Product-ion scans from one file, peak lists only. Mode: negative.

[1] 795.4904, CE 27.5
> 59.0138 3,
> 61.9884 3,
> 109.0660 5,
> 163.1132 4,
> 181.1238 4,
> 207.1029 12,
> 209.1193 6,
> 225.1138 7,
> 247.2068 4,
> 273.1867 3,
> 291.1971 33,
> 309.2074 100,
> 310.2115 4,
> 753.4067 5

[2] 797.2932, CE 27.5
> 59.0138 36,
> 61.9883 100,
> 101.9427 24,
> 523.9032 27

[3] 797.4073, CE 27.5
> 59.0138 100,
> 103.0150 64

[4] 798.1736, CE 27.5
> 61.9883 100,
> 255.0297 3,
> 283.0249 8,
> 735.1777 4

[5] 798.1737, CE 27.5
> 61.9883 100,
> 255.0298 10,
> 283.0250 24,
> 285.0404 5,
> 735.1783 17

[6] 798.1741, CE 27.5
> 59.0138 15,
> 61.9883 30,
> 71.0138 4,
> 227.0350 4,
> 271.0249 50,
> 299.0198 100,
> 300.0237 5,
> 301.0354 4,
> 530.1069 26,
> 531.1116 4,
> 735.1783 65,
> 736.1806 8

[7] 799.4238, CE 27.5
> 59.0138 100,
> 61.9884 11,
> 103.0151 58

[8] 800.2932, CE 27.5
> 59.0139 100,
> 61.9883 4,
> 121.0297 5

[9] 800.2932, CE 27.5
> 59.0138 100,
> 121.0296 4

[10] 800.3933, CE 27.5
> 59.0139 6,
> 61.9884 100

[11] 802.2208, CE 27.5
> 59.0138 6,
> 61.9883 7,
> 69.0581 4,
> 183.0451 6,
> 211.0402 4,
> 227.0356 4,
> 255.0300 52,
> 256.0327 3,
> 283.0251 100,
> 284.0290 5,
> 285.0408 5,
> 501.1042 4,
> 585.1493 31,
> 802.2206 24

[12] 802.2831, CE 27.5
> 59.0139 100,
> 61.9884 11,
> 96.9603 4,
> 103.0151 55

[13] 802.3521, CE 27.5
> 61.9884 100

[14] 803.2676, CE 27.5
> 59.0139 9,
> 61.9884 100,
> 96.9601 4

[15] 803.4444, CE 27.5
> 59.0138 4,
> 61.9883 100,
> 153.0920 4,
> 169.1238 5,
> 171.1025 9,
> 197.1183 3,
> 209.1185 48,
> 227.1297 5,
> 253.0932 4,
> 307.1915 14,
> 325.2024 8,
> 543.2816 4

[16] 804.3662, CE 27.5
> 61.9884 100

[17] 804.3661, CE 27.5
> 61.9883 100

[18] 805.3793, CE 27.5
> 59.0137 12,
> 61.9883 100,
> 88.9880 17,
> 116.9288 11,
> 124.8746 6,
> 171.1018 7,
> 192.9838 6,
> 200.0308 7,
> 207.1023 16,
> 209.1183 38,
> 225.1129 40,
> 253.0934 8,
> 307.1909 41,
> 325.2018 13,
> 461.2007 14,
> 535.3839 7,
> 538.4477 7,
> 543.2831 10,
> 611.3062 8,
> 751.3922 23,
> 769.4003 31,
> 805.3747 36

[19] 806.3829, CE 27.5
> 61.9884 100

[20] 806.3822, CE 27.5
> 61.9884 100,
> 116.9288 7

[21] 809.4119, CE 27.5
> 59.0137 24,
> 61.9884 100,
> 93.9074 23,
> 96.9598 23,
> 114.9763 22,
> 197.1185 88,
> 208.8708 23,
> 209.1187 62,
> 225.1135 26,
> 227.1289 28,
> 253.0937 28,
> 307.1910 40,
> 309.2064 44,
> 449.7670 25,
> 545.2949 30,
> 647.0010 24,
> 723.3976 57,
> 732.9202 26

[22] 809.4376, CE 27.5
> 59.0138 100,
> 103.0151 62,
> 253.0934 3,
> 281.1760 9,
> 291.1966 12,
> 309.2073 17

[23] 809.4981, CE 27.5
> 78.0336 83,
> 79.9232 86,
> 123.0478 96,
> 208.0334 100,
> 470.2767 95

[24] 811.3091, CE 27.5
> 59.0139 56,
> 61.9883 100,
> 95.0125 40,
> 95.8560 43,
> 216.0388 44,
> 299.3322 48

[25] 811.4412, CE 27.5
> 79.1022 26,
> 85.0047 28,
> 88.9882 90,
> 116.9284 45,
> 245.1906 24,
> 249.1860 100,
> 289.1814 81,
> 346.4182 25,
> 415.4286 23,
> 811.4415 58

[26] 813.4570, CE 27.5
> 180.1886 8,
> 189.0684 10,
> 219.9295 9,
> 249.1852 50,
> 291.1968 25,
> 309.2078 100,
> 527.2864 21,
> 545.2956 39,
> 777.4831 35

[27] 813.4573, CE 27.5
> 66.0844 30,
> 114.9436 32,
> 154.8082 31,
> 309.2082 100,
> 389.1040 36,
> 393.3542 34,
> 405.2948 38,
> 545.2952 63,
> 609.0165 43,
> 671.5009 38

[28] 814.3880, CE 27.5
> 61.9883 100

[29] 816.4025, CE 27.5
> 61.9883 100

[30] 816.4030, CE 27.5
> 61.9884 100

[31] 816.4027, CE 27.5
> 61.9883 100

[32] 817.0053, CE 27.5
> 59.0138 60,
> 174.9926 30,
> 192.9586 3,
> 201.0258 8,
> 217.0030 100,
> 359.0148 17,
> 374.9921 60,
> 517.0025 11,
> 532.9810 19

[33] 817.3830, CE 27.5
> 59.0139 100,
> 61.9884 60,
> 141.0172 56,
> 277.2177 5,
> 359.2213 5,
> 397.1347 12,
> 437.1301 4

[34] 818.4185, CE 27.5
> 61.9883 100

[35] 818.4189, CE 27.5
> 61.9883 100

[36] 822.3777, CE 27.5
> 61.9884 100,
> 116.9287 7

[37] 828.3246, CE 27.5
> 59.0138 100

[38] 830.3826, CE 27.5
> 61.9883 100

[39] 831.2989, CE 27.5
> 59.0138 11,
> 61.9883 100

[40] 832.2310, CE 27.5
> 59.0137 4,
> 151.0039 3,
> 183.0452 6,
> 211.0400 4,
> 227.0352 5,
> 255.0300 63,
> 283.0250 100,
> 284.0310 7,
> 285.0406 24,
> 531.1146 14,
> 585.1490 28,
> 586.1562 9,
> 832.2310 20

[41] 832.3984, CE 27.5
> 61.9884 100

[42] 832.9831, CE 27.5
> 59.0139 50,
> 174.9926 30,
> 217.0032 100,
> 359.0149 4,
> 374.9924 56,
> 532.9823 28,
> 690.9709 6

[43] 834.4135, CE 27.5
> 61.9884 100

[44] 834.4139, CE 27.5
> 61.9883 100

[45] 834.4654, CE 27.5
> 59.0138 17,
> 61.9883 100,
> 69.9686 13,
> 85.9191 15,
> 160.9716 15,
> 163.1120 13,
> 209.1185 93,
> 249.1853 68,
> 253.7684 14,
> 305.1772 79,
> 323.1870 20,
> 452.7799 15,
> 541.2682 41,
> 773.4460 41

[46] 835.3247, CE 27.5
> 59.0138 3,
> 75.0088 22,
> 89.0245 4,
> 135.0301 100,
> 161.0245 3,
> 179.0350 6,
> 297.0618 30

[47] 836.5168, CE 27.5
> 61.9883 100

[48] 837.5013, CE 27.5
> 59.0138 11,
> 71.0141 3,
> 141.0175 4,
> 165.1284 5,
> 197.1189 3,
> 247.2069 5,
> 253.0931 10,
> 291.1968 59,
> 292.2002 4,
> 309.2073 100,
> 310.2115 5

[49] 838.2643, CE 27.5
> 61.9884 100,
> 91.9313 5,
> 92.0583 5,
> 96.9604 9,
> 178.0086 4,
> 199.9448 4,
> 209.1192 32,
> 305.1743 8,
> 381.7700 5,
> 733.3822 7,
> 751.4020 6,
> 752.3951 19,
> 770.4136 9

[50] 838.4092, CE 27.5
> 61.9883 100

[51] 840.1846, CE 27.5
> 61.9884 100,
> 255.0299 4,
> 283.0248 7,
> 777.1886 4

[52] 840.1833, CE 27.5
> 61.9883 100,
> 255.0301 5,
> 283.0250 10,
> 777.1889 5

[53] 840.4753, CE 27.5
> 61.9883 100

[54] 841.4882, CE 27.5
> 61.9884 100,
> 70.0913 100,
> 96.9360 45,
> 106.0218 40,
> 139.1794 40,
> 309.2064 71,
> 340.9626 42,
> 686.5356 42

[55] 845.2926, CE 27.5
> 59.0139 9,
> 61.9883 100,
> 75.0088 3,
> 116.9283 5

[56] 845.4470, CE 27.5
> 59.0138 38,
> 61.9883 100,
> 88.9884 18,
> 92.9284 50,
> 94.9249 42,
> 116.9282 39,
> 136.8914 54,
> 209.1194 27,
> 253.0945 23,
> 265.1804 62,
> 278.9288 19,
> 307.1914 82,
> 543.2858 47,
> 845.4438 71

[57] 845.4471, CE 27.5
> 59.0139 14,
> 61.9884 11,
> 71.0139 5,
> 116.9290 8,
> 171.1030 5,
> 209.1185 5,
> 219.1754 6,
> 224.8851 4,
> 253.0934 19,
> 263.1652 29,
> 281.1762 43,
> 291.1969 54,
> 293.2123 7,
> 297.2136 4,
> 308.2430 4,
> 309.2073 100,
> 310.2094 4,
> 430.3390 5,
> 470.0934 4,
> 527.2851 8,
> 545.2942 5,
> 845.4440 56

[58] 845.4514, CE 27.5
> 61.9883 100,
> 125.0972 11,
> 187.0977 8,
> 281.1771 3,
> 309.2068 4,
> 782.5135 5,
> 845.4528 14

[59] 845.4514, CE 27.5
> 61.9883 100,
> 125.0972 11,
> 187.0977 8,
> 281.1771 3,
> 309.2068 4,
> 782.5135 5,
> 845.4528 14

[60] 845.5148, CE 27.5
> 61.9884 100,
> 782.5190 4

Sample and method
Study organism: Aconitum carmichaelii
Instrument: Q Exactive
Data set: Reference metabolome of Aconitum carmichaelii, several tissues, redundant spectra removed
